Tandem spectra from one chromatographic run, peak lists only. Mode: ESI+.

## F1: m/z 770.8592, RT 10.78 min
107.9664 10
171.8566 12
200.9538 16
226.9520 100
243.9456 9
294.9382 17
309.8520 9
318.2491 10
362.9257 58
370.8973 9
395.9115 9
413.2669 13
414.2755 12
428.1375 10
430.9188 28
462.8779 15
539.4195 10
565.4720 9
569.8723 11
572.5453 12
590.9675 10
607.4623 11

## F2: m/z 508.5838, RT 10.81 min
165.0533 10
165.9186 9
171.9688 9
193.0879 9
200.9483 11
216.9221 15
224.1003 13
243.9456 14
249.0699 8
249.1547 11
255.1209 8
256.2984 9
268.3038 8
270.3153 9
289.9144 10
292.9414 10
297.1323 7
371.1733 9
373.1275 8
492.5483 12
506.3040 9
508.5793 100

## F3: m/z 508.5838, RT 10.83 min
158.9602 12
174.9474 17
182.0543 12
206.8916 12
218.0561 10
226.9570 17
238.9064 18
256.3058 22
263.1209 16
269.3000 13
292.1560 13
294.9384 14
297.0681 11
302.1870 18
349.2766 18
371.1570 11
435.3123 14
436.2013 11
439.2241 11
469.3274 10
506.3211 11
508.5813 100

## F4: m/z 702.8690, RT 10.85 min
90.9787 12
150.1265 10
158.9612 29
163.0004 9
197.0445 13
215.9427 11
226.9508 100
227.9509 11
228.9651 15
296.9106 10
310.2318 10
313.2712 10
333.1328 9
333.2054 11
393.2876 10
430.9081 15
430.9432 12
500.8876 10
531.5086 13
546.9108 11
562.8445 13
700.5980 10

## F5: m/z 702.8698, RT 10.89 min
107.9679 15
150.1219 16
158.9616 54
197.0757 12
200.9443 13
201.1955 15
226.9516 100
294.9376 45
322.9833 13
331.1894 12
341.2020 14
343.2231 14
352.8948 13
354.9128 10
362.9254 40
363.2924 13
378.9064 20
430.9150 27
494.5706 11
565.1804 11
700.5381 13
701.0947 11

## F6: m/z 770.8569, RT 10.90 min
200.9542 13
216.9269 16
218.9129 15
226.9505 100
245.1114 14
267.1139 17
294.9396 41
295.9378 14
342.8766 12
362.9290 52
367.1527 13
367.1832 19
375.0424 12
380.9118 14
404.9038 13
430.9148 43
431.9199 14
519.8654 14
564.8162 13
573.4523 14
682.8120 20
701.7957 13

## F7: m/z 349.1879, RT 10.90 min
179.1451 68
186.0181 100
216.0464 91
219.0483 72
230.0565 58
244.1029 88

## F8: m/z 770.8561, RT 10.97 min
158.9644 8
226.9508 100
227.9542 7
228.9579 7
265.9579 6
294.9374 30
303.9071 6
308.1475 6
323.9648 5
362.9289 33
363.9392 10
378.9136 8
430.3009 6
430.9161 45
438.5136 5
498.9054 8
504.2270 5
583.8995 5
657.8619 6
702.8733 6
725.5240 5
732.9835 6

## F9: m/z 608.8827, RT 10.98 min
125.1406 7
135.0031 10
177.0844 11
200.9529 100
202.9925 13
226.9516 14
241.0381 8
242.9358 8
245.1151 10
250.1634 8
255.0566 9
270.9828 7
272.1470 11
279.1815 7
294.8751 11
308.9060 7
342.3249 7
404.9041 8
423.1600 7
494.5718 7
605.3337 7
605.4121 7

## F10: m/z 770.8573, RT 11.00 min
158.9615 19
184.0690 10
216.9181 9
216.9386 9
218.9158 10
226.9509 100
242.9244 12
294.9383 20
296.9490 11
348.9245 10
362.9251 46
363.9223 11
363.9527 12
414.1032 12
429.8665 9
430.9141 35
566.9229 10
573.8812 12
610.5828 12
635.8748 9
656.6268 10
661.0966 11

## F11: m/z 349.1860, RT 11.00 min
162.1202 12
164.1415 13
222.1846 7
228.0368 11
230.0578 11
251.0954 13
277.1363 7
309.1782 10
313.1380 7
347.2536 8
349.1843 100

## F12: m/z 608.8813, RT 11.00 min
129.9907 9
158.9630 11
184.8880 6
200.9523 100
201.2406 8
201.9640 6
237.1172 6
245.1186 7
253.0386 6
263.1928 5
268.9406 9
272.9743 6
275.1917 6
336.9218 13
339.0695 6
398.8570 6
404.9252 6
405.9230 7
541.2300 6
578.3618 10
605.8710 6
606.3854 7

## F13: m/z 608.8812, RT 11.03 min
158.9659 10
175.0298 11
195.1668 10
200.9533 100
201.9537 12
219.1075 10
226.9585 19
245.1143 10
265.9698 14
268.9388 13
306.1417 10
320.8627 13
326.8956 11
336.9289 24
347.1243 9
399.2153 11
404.9217 11
408.2846 9
489.4286 9
511.3613 11
539.2926 9
606.5137 9

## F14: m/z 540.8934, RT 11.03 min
132.9895 16
135.0098 17
158.9634 24
173.0738 11
176.9333 15
197.0703 15
198.9775 14
200.9518 100
201.9586 11
218.9308 15
226.9475 15
252.9598 18
270.9792 12
282.2722 14
293.0629 13
313.2758 14
315.9196 15
337.1634 11
375.2048 13
444.1320 16
502.3379 11
538.3917 13

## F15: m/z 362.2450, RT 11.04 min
90.9820 16
102.9533 6
104.9621 9
123.0878 7
124.9628 8
158.9639 30
179.1405 9
200.9282 6
201.0213 6
203.1715 7
219.0934 7
226.9517 7
228.9554 8
230.0632 16
232.0543 11
240.0527 15
259.1832 8
275.1202 9
276.1941 7
307.2230 9
344.2281 9
362.2420 100

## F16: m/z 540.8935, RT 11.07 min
111.1154 13
129.9876 13
132.9598 10
132.9846 14
134.9962 15
200.9529 100
226.9509 11
251.8788 9
255.1552 11
265.9644 12
268.9424 9
270.8518 11
270.9894 12
273.1395 9
282.0955 10
299.3105 12
336.9154 11
348.2606 12
349.2006 9
385.1739 9
521.3380 10
539.2887 9

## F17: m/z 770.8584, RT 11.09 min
150.1298 14
158.9657 30
218.9220 14
226.9513 100
227.9525 11
228.9577 13
229.0872 13
236.1807 15
244.9279 13
265.9655 15
294.9407 38
304.9694 16
362.9245 44
363.9394 20
365.9416 13
417.2524 15
430.9150 29
436.8769 18
462.7092 13
495.3284 13
592.8003 13
656.8369 12

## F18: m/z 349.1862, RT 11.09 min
111.0397 16
111.0879 5
118.1588 6
122.0563 10
135.1163 12
216.0458 15
232.0578 14
235.1729 12
240.0501 14
256.0648 15
264.1141 15
299.1311 12
315.2974 8
321.1444 10
347.1800 10
349.1825 100

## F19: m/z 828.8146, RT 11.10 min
216.9213 20
226.9517 100
284.9065 13
285.9286 10
286.9188 13
294.9348 24
335.2112 10
353.9145 13
362.9328 13
404.9154 14
420.8785 17
421.9078 10
430.9026 13
472.9148 12
488.8859 11
498.9073 12
540.8826 13
555.2706 11
566.8857 15
624.8383 11
686.8568 10
707.8409 12

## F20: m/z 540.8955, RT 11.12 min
132.9817 13
134.9999 17
158.9675 13
174.9346 8
184.8796 12
195.0884 10
200.9507 100
203.0626 11
210.9536 10
213.8598 10
226.9464 12
264.8739 8
265.9710 11
266.9574 12
268.9446 9
336.9284 12
343.2189 11
352.8270 12
362.2835 10
363.3032 10
378.9058 8
539.3419 10

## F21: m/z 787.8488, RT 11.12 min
158.9705 16
200.9485 17
226.9519 100
243.9435 30
244.9794 16
258.9062 16
296.1603 18
296.9417 18
337.9339 29
362.9215 19
378.9177 30
379.9139 29
380.9151 15
430.9137 17
447.9068 25
448.9333 21
465.9370 17
523.6193 19
531.8741 15
589.5807 16
599.8869 17
605.5761 28

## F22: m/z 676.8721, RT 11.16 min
158.9653 20
163.1172 18
200.9485 71
226.9492 16
228.9659 16
265.9631 20
266.1870 18
268.9443 32
294.9373 16
305.2080 18
336.9230 100
402.9283 18
404.9153 93
405.9220 21
406.9892 23
437.3537 17
447.8836 17
470.9286 22
472.9025 31
583.8918 17
636.2948 18
673.3551 18

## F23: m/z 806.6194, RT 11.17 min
158.9625 47
161.0144 26
200.9539 73
205.0894 31
221.1144 32
226.9545 100
239.9598 34
270.9742 44
336.9265 36
352.8341 28
362.9302 45
378.9081 30
380.9652 28
394.8853 37
395.9203 33
430.9113 41
463.9154 36
465.2151 30
472.8961 26
540.8954 27
631.3246 29
804.4874 27

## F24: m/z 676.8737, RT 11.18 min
129.9865 13
158.9611 23
197.0761 13
200.9511 65
216.9195 13
226.9520 46
265.9619 31
268.9596 13
269.9615 13
294.9400 16
300.9998 17
336.9269 40
337.9366 13
404.8581 16
404.9138 100
447.9110 13
472.9028 45
473.9068 14
475.1298 12
497.1909 12
540.8890 25
583.8706 23

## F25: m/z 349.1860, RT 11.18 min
148.1077 12
151.0136 4
151.1286 9
230.0644 8
232.0549 23
235.0903 10
245.1244 14
289.1313 9
305.1678 10
347.1617 4
349.1873 100

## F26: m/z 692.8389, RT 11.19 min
123.0412 15
158.9656 16
200.9524 55
216.9231 39
226.9518 100
226.9837 16
227.9546 16
228.9519 15
243.9480 14
282.8914 15
285.9265 15
298.0206 13
336.9378 22
350.1941 14
352.8925 23
360.9036 14
478.8673 16
487.9773 15
504.4861 16
583.8514 17
627.5979 18
690.5944 13

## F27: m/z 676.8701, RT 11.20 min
158.9716 8
200.9540 100
201.9551 9
201.9749 10
226.9524 20
239.9755 9
260.0188 8
268.9383 10
268.9612 7
270.9932 9
290.8556 8
297.1274 7
310.1519 8
336.9315 29
362.9253 7
379.9203 7
404.9123 15
420.8777 8
434.8995 9
448.9055 7
499.4391 8
582.8619 9

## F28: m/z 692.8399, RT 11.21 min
129.9922 16
158.9667 35
200.9539 62
216.9235 100
218.9184 23
226.9509 83
245.9500 15
266.9707 14
270.9787 18
294.9426 30
306.9114 16
336.9302 49
352.9046 20
354.9005 15
362.9255 19
404.9059 20
420.8921 22
421.9121 24
422.8815 16
447.8995 16
463.8877 18
472.8894 15

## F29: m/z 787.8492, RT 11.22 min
158.9559 21
200.9505 29
226.9524 80
242.9296 25
243.9445 39
270.9754 19
294.9492 20
310.9316 43
311.9425 44
333.9479 21
336.9513 44
349.2000 20
362.9286 100
378.9206 36
378.9495 20
379.9259 24
430.9156 33
446.9132 28
582.8138 21
598.8593 22
605.5842 21
630.8087 24

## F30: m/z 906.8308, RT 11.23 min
158.9762 12
200.9642 10
226.9549 100
284.9089 10
294.9385 13
310.9229 11
326.8752 11
336.9251 9
338.9813 11
362.9295 10
363.9259 9
373.3253 11
430.8286 9
430.9145 49
433.0165 11
498.9096 36
500.9178 10
544.7831 9
566.8969 13
567.8989 13
787.8203 9
795.3849 11

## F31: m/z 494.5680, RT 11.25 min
135.0044 10
206.9048 6
219.0937 5
231.9677 6
232.8962 7
254.2444 6
270.3156 5
271.3178 6
273.1797 5
279.1658 6
285.0991 6
289.9042 5
303.1522 7
328.2784 6
346.2401 5
364.8094 6
377.2383 6
385.2648 5
490.2147 5
491.2816 4
492.5351 4
494.5670 100

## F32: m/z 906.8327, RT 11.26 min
158.9655 32
216.9222 16
226.9512 98
227.9630 21
243.9348 17
294.9373 33
296.9951 17
336.9309 15
356.8895 13
362.9232 52
363.9053 16
430.9162 100
431.2109 13
465.2144 17
498.8985 54
547.9066 13
566.8914 36
587.8609 14
597.8672 16
635.8882 17
636.8751 17
825.7496 15

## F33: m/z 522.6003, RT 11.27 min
179.0981 13
184.0727 9
189.0032 14
189.1455 6
200.9736 4
226.9485 17
270.3124 10
281.1744 9
286.9064 10
351.1679 13
385.2374 9
395.1951 9
457.2647 11
506.5101 10
517.6652 10
519.2693 7
520.3129 11
520.3901 5
520.5914 18
522.5963 100

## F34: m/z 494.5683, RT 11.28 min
150.1249 5
158.9649 11
178.9167 5
184.8967 6
193.0406 6
218.9224 8
221.1187 6
240.1678 7
275.1530 7
280.8703 6
281.1739 7
289.1350 7
293.1351 6
357.1519 8
359.1481 6
363.2443 8
364.1248 6
426.2241 5
427.2325 6
445.3165 5
492.4237 7
494.5663 100

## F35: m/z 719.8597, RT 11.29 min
158.9649 22
175.9635 11
226.9528 100
242.9264 30
242.9485 13
243.9368 28
268.9394 12
283.0859 13
294.9402 34
310.9303 15
311.9358 15
347.0954 14
378.8844 14
378.9202 24
385.2640 15
387.1452 11
393.3095 11
404.9259 14
476.9796 11
488.8663 11
560.8522 12
717.3677 12

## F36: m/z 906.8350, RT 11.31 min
120.0024 21
158.9666 22
226.9495 100
294.9406 64
315.2438 16
362.9258 47
430.3698 18
430.9171 68
431.9277 16
463.3078 18
472.0837 18
483.1127 16
498.9004 38
499.9045 16
538.0030 19
563.8679 21
566.8848 36
606.0961 18
630.8110 20
632.7869 16
634.8768 24
635.8945 18

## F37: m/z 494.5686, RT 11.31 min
98.9182 6
135.0004 6
197.0783 5
222.1222 8
222.9950 9
226.9531 2
235.1355 6
253.1366 6
265.1042 6
270.2454 9
273.1057 7
276.2721 6
294.9426 9
295.1511 5
301.1405 6
354.8863 6
357.1393 6
396.2221 4
407.7050 4
494.5670 100

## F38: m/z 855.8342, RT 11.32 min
150.1267 17
158.9594 21
226.9509 100
270.9772 17
311.0074 18
311.9242 17
313.0232 19
378.9106 29
430.9004 22
430.9411 21
447.8990 38
447.9603 20
449.9041 20
488.8688 24
514.8950 28
515.8859 39
529.5017 17
563.3600 16
583.8786 18
599.8751 19
641.6234 17
783.6895 17

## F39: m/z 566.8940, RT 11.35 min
90.9742 9
111.1132 7
128.9539 7
156.9476 9
158.9640 63
159.9663 7
161.0227 5
184.8911 7
226.9518 100
227.9601 21
228.9519 7
250.8595 7
264.1111 7
294.9358 13
310.3066 7
312.9485 5
329.2480 7
347.1394 8
361.3007 7
417.0251 8
524.2202 6
563.8624 6

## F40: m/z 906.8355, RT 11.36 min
158.9630 28
197.1152 15
226.9519 52
265.9562 14
294.9447 20
336.9298 27
362.9254 92
430.9121 100
464.1490 17
493.1388 14
497.8256 14
498.9016 23
565.8584 15
566.8919 47
634.8679 21
634.9080 20
644.1380 17
700.7800 14
702.8563 18
724.8165 16
768.8098 14
791.8300 13

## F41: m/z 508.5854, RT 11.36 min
107.9743 12
142.0553 10
149.0173 10
165.9258 11
200.9539 14
203.0463 10
216.9245 12
217.1179 12
218.9222 21
230.9345 17
242.2848 10
254.2943 12
257.0022 12
265.1049 10
275.1691 17
277.1700 15
280.1533 15
305.1364 12
361.8002 11
449.3188 12
462.1789 12
508.5807 100

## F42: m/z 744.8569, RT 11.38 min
134.9988 18
158.9657 20
159.9641 17
200.9501 100
202.9555 16
226.9440 49
228.9547 26
270.9704 21
303.1954 17
306.8902 16
335.9286 16
336.9239 94
338.9226 16
362.9373 26
385.1488 15
401.9225 17
404.8323 15
452.8206 15
472.8912 25
475.9255 16
558.4613 26
655.8441 15

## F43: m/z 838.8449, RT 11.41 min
90.9741 13
158.9624 26
226.9490 100
226.9983 14
294.9339 44
321.1800 16
336.9276 17
362.9205 100
375.9449 17
388.2842 13
430.9078 80
431.9153 25
440.8910 17
451.8860 14
474.9299 13
496.9008 14
498.8874 43
531.8715 15
532.9046 13
566.8996 16
639.9498 14
682.8076 14

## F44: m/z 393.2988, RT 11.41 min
132.9788 89
151.1316 53
158.9591 61
179.1406 89
183.0991 100
190.9863 68
192.0742 53
226.9433 77
251.0803 62
253.7488 26
256.1543 52
261.8842 32
277.1468 79
324.2545 67
376.1764 47

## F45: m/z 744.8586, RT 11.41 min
129.9826 18
158.9678 25
200.9486 82
202.9531 22
216.9218 23
223.9509 15
226.9484 51
265.9539 19
268.9512 17
280.8898 20
286.9088 17
294.9378 15
336.9248 100
372.9565 19
386.0287 17
404.9105 61
447.9073 25
453.1730 18
505.1148 17
509.2516 15
515.8793 15
540.8751 18

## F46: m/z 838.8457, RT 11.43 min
90.9771 10
158.9649 13
200.9474 18
226.9513 47
294.9421 37
295.9420 9
336.9369 11
362.9268 95
412.9060 9
430.9133 100
430.9575 14
431.9103 13
447.9063 12
498.8957 31
507.8527 11
566.8985 28
567.8839 10
573.8582 9
702.8409 9
706.8353 10
706.8723 11
746.9333 9

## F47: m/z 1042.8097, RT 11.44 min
158.9632 23
201.9530 10
226.9514 100
263.1092 12
289.0735 11
294.9365 10
362.9286 21
371.8777 12
401.9398 12
430.9105 22
472.8964 9
492.9352 12
566.8760 19
631.8223 12
634.8747 11
692.8260 12
703.8729 10
758.9019 9
774.9077 10
789.8035 10
819.8038 10
847.8061 11

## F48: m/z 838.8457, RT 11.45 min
107.9639 11
158.9669 24
216.9273 18
226.9512 55
294.9409 29
362.9235 73
362.9783 16
421.2542 12
427.8726 12
430.9103 100
431.9250 10
447.9061 11
470.9307 13
472.9116 12
490.8874 11
498.1141 13
498.9629 13
540.9163 16
566.8831 15
674.5981 14
682.8105 11
825.7811 12

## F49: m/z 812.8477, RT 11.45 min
130.9890 15
134.0935 18
150.1281 63
151.1285 13
158.9622 14
191.0326 14
200.9536 32
226.9517 49
227.9622 16
238.9815 13
243.9479 17
268.9520 16
294.9536 14
336.9288 100
338.9309 13
400.3138 13
404.9163 31
430.9052 21
472.9037 23
474.9427 14
540.8932 26
582.8636 18

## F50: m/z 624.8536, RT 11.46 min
150.1247 14
158.9649 14
200.9520 43
201.9616 13
216.9260 22
217.9415 21
218.9150 23
226.9518 100
228.9699 16
249.1665 13
255.0247 14
269.1054 14
285.9333 15
294.9423 27
338.2681 21
342.1664 18
352.9049 17
389.2934 14
407.0593 14
436.8938 13
482.3181 15
622.4332 14

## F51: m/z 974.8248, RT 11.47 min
158.9683 11
200.9444 11
216.9299 11
223.0844 11
226.9508 49
243.9476 12
294.9363 12
354.8867 13
362.9257 34
411.8710 12
430.9143 100
498.9076 23
498.9710 11
501.9227 13
530.8678 11
566.8874 14
567.8843 13
576.1148 11
631.8066 11
634.8696 11
763.6632 13
854.8312 14

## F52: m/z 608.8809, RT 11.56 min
158.9635 16
173.0713 14
200.9532 96
201.9531 14
226.9567 19
250.1665 14
265.9546 17
265.9838 15
266.9608 15
268.9357 14
270.9730 29
294.9434 16
336.9278 100
351.2525 14
353.1610 14
401.9325 18
402.9302 16
404.1855 14
404.9186 42
443.3066 15
605.4266 21
606.2593 20

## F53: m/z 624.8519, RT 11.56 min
148.9347 18
158.9630 23
159.9713 16
200.9524 48
216.9224 44
218.1308 20
218.9292 25
226.9541 100
270.9696 16
279.1682 14
286.9071 14
294.9351 15
311.2890 27
336.9346 21
353.9144 18
385.2166 15
385.2831 16
404.9193 16
525.3486 15
536.8233 15
559.4149 17
616.6526 16

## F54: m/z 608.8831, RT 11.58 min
129.9888 10
132.9826 9
158.9636 22
161.0884 10
200.9528 100
201.9503 9
226.9534 25
268.9376 10
270.9776 12
336.9275 22
349.1893 9
360.9377 8
366.2122 8
378.9150 16
407.2000 8
417.0496 9
420.3032 9
465.3114 11
543.3864 11
597.0919 7
606.4800 9
606.8820 14

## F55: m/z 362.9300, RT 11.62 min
90.9754 30
123.0413 15
151.1337 15
158.9656 100
159.1420 11
159.9665 19
179.1416 16
182.8943 16
189.0494 21
217.0361 14
226.9518 24
230.0639 20
231.0740 18
238.0383 16
240.0507 19
242.0591 32
291.1588 13
321.1915 13
343.1875 13
361.1197 16
361.1765 18
361.2520 22

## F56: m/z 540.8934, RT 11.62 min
137.0132 13
158.9677 15
194.0845 12
200.9531 100
201.9506 6
202.8425 9
206.0180 8
226.9529 19
243.2091 9
243.9328 13
260.9000 7
268.9492 14
270.9700 13
305.2308 12
334.9679 14
366.8948 14
403.2784 10
448.9441 8
464.3470 13
467.2591 9
499.3728 7
538.3348 6

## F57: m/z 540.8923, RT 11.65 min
132.9863 11
173.0797 10
175.9585 8
197.9689 9
200.9523 100
201.0554 11
201.9566 9
209.0832 8
226.9574 11
252.8753 8
256.2728 10
265.9837 8
269.9482 11
274.2793 8
295.1493 11
310.9319 9
315.1254 12
340.1862 8
346.1733 8
528.3558 8
539.3221 9
539.3312 8

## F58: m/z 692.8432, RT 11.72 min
150.9348 17
158.9662 29
169.0441 21
200.9534 34
216.9234 60
218.9197 21
226.9472 100
265.9633 16
270.9773 17
294.9395 26
336.9251 63
352.8930 19
357.1427 15
362.9315 28
371.2091 17
419.9630 16
420.8770 20
421.9090 21
422.9004 15
430.9351 19
616.5317 16
634.8604 15

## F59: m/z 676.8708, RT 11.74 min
129.9853 16
200.9492 60
226.9498 45
265.9587 15
319.1869 14
333.9418 19
334.9718 14
336.9240 97
338.9757 15
345.9102 23
378.9078 15
404.9143 100
405.9163 16
430.9012 16
446.2827 16
472.8986 67
472.9846 15
473.9200 15
540.8562 21
540.9071 17
611.1002 18
674.4631 29

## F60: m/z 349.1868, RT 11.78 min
179.1446 12
197.1086 10
228.0482 8
240.0562 10
292.1256 5
317.1115 6
336.1579 4
347.2601 3
349.1821 100

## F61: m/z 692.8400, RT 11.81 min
158.9627 16
200.9521 16
201.9520 13
216.9225 39
226.9512 100
270.9680 14
336.9241 27
337.9333 12
352.8188 12
352.8928 28
353.9262 15
354.0497 12
355.8907 12
404.9096 14
420.8844 15
421.9057 12
472.9212 16
476.8590 16
535.2859 12
614.0130 13
690.6086 15
691.1474 15

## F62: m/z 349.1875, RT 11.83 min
146.9230 4
179.1531 12
235.1021 7
254.2526 11
276.2095 17
292.1571 10
306.1588 15
335.1344 9
349.1828 100

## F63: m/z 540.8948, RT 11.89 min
148.9763 15
158.9680 13
171.1033 17
184.0697 10
197.9743 15
200.9532 100
226.9572 16
237.1091 13
243.9423 12
265.9519 10
268.9592 12
270.9784 10
284.9207 16
294.8620 10
294.9508 17
307.1567 11
346.3471 10
349.2086 11
449.2944 12
474.3194 10
538.4626 11
539.3728 10

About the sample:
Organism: Acropora yongei
Mass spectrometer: maXis
This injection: extract: 70% methanol; method: C18 UPLC, positive ESI, maXis Q-TOF; material: coral tissue extract
Dataset: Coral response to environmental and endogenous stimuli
